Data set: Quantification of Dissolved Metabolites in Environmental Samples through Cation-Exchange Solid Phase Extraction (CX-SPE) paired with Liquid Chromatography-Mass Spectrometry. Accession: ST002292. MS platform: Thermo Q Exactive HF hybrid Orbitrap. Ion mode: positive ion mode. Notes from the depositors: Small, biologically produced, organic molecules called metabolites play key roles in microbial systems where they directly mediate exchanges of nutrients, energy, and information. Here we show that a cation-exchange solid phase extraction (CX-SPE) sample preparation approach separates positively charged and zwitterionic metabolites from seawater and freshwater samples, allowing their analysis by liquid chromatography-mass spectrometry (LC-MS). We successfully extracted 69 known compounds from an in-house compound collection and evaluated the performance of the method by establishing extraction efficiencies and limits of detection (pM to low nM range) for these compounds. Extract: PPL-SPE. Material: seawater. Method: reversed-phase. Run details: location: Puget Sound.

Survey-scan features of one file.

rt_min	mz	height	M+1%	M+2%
0.62	102.034	2.2e8	-	-
0.62	122.547	3.4e7	-	-
0.62	102.536	1.9e7	-	-
0.62	110.020	1.6e7	-	-
0.62	182.985	4.8e6	-	-
0.62	123.049	4.5e6	-	-
0.62	109.023	1.0e6	-	-
0.63	167.013	1.8e8	-	-
0.63	143.040	1.6e8	4	40
0.63	125.986	9.0e7	3	-
0.63	130.008	6.6e7	-	-
0.63	97.992	5.8e7	-	-
0.63	139.018	5.2e7	3	-
0.63	110.009	4.7e7	3	2
0.63	141.051	3.2e7	11	15
0.63	111.040	2.9e7	-	-
0.63	208.040	2.0e7	-	-
0.63	132.004	1.5e7	-	-
0.63	242.000	1.4e7	21	-
0.63	176.014	1.1e7	-	-
0.63	148.019	1.1e7	-	-
0.63	154.990	9.7e6	-	-
0.63	169.046	9.3e6	-	-
0.63	172.957	8.8e6	-	-
0.63	223.989	8.0e6	24	-
0.63	188.062	7.5e6	22	-
0.63	113.964	5.8e6	-	-
0.63	111.010	5.3e6	-	-
0.63	218.990	3.3e6	-	-
0.63	181.072	3.2e6	-	-
0.63	172.019	2.5e6	-	-
0.63	278.027	2.4e6	-	-
0.63	296.971	2.4e6	-	-
0.63	281.994	2.3e6	-	-
0.63	213.983	2.1e6	-	-
0.63	98.513	1.9e6	-	-
0.63	222.541	1.9e6	-	-
0.63	218.993	1.8e6	-	-
0.63	129.041	1.6e6	-	-
0.63	172.038	1.5e6	-	-
0.63	166.071	1.3e6	-	-
0.63	141.959	1.3e6	-	-
0.63	139.988	1.3e6	-	-
0.63	160.007	1.2e6	-	-
0.63	190.944	1.1e6	-	-
0.63	167.549	1.1e6	-	-
0.63	327.941	8.9e5	-	-
0.63	264.047	8.4e5	-	-
0.63	263.051	6.6e5	-	-
0.63	141.007	4.3e7	3	36
0.63	182.033	4.0e7	6	41
0.63	128.020	3.9e7	10	12
0.63	254.987	2.9e7	19	52
0.63	233.960	2.9e7	12	44
0.63	143.997	1.2e7	14	-
0.63	150.014	8.1e6	-	-
0.63	270.965	6.9e6	-	-
0.63	183.034	5.1e6	-	-
0.63	274.986	3.9e6	-	-
0.63	272.962	3.4e6	-	-
0.63	168.565	2.8e6	-	-
0.63	249.937	2.4e6	-	-
0.63	276.983	2.2e6	-	-
0.63	186.028	1.7e6	-	-
0.63	144.004	1.7e6	-	-
0.63	229.938	1.5e6	-	-
0.63	115.958	1.3e6	-	-
0.63	147.031	1.1e6	-	-
0.63	118.035	4.9e5	-	-
0.64	159.017	1.3e7	13	40
0.64	244.958	9.9e6	-	-
0.64	246.955	8.6e6	17	36
0.64	142.007	5.3e6	-	-
0.64	260.936	5.2e6	-	-
0.64	262.933	4.3e6	-	-
0.64	99.980	3.6e6	-	-
0.64	117.991	3.3e6	-	-
0.64	161.006	2.0e6	-	-
0.64	119.988	1.4e6	-	-
0.64	247.949	1.3e6	-	-
0.64	205.965	1.3e6	-	-
0.64	264.930	1.1e6	-	-
0.64	136.001	1.0e6	-	-
0.64	237.920	9.1e5	-	-
0.64	221.942	8.6e5	-	-
0.64	239.917	8.5e5	-	-
0.64	292.960	7.1e5	-	-
0.64	189.001	5.0e5	-	-
0.64	167.967	7.2e5	-	-
0.65	198.965	1.7e6	-	-
0.65	157.939	1.2e6	-	-
0.65	183.945	8.0e5	-	-
0.65	294.885	7.7e5	-	-
0.65	184.900	6.1e5	-	-
0.65	311.817	5.9e5	-	-
0.65	321.846	5.7e5	-	-
0.65	304.914	5.6e5	-	-
0.65	310.863	5.0e5	-	-
0.65	234.826	2.1e6	13	61
0.65	232.829	1.6e6	-	-
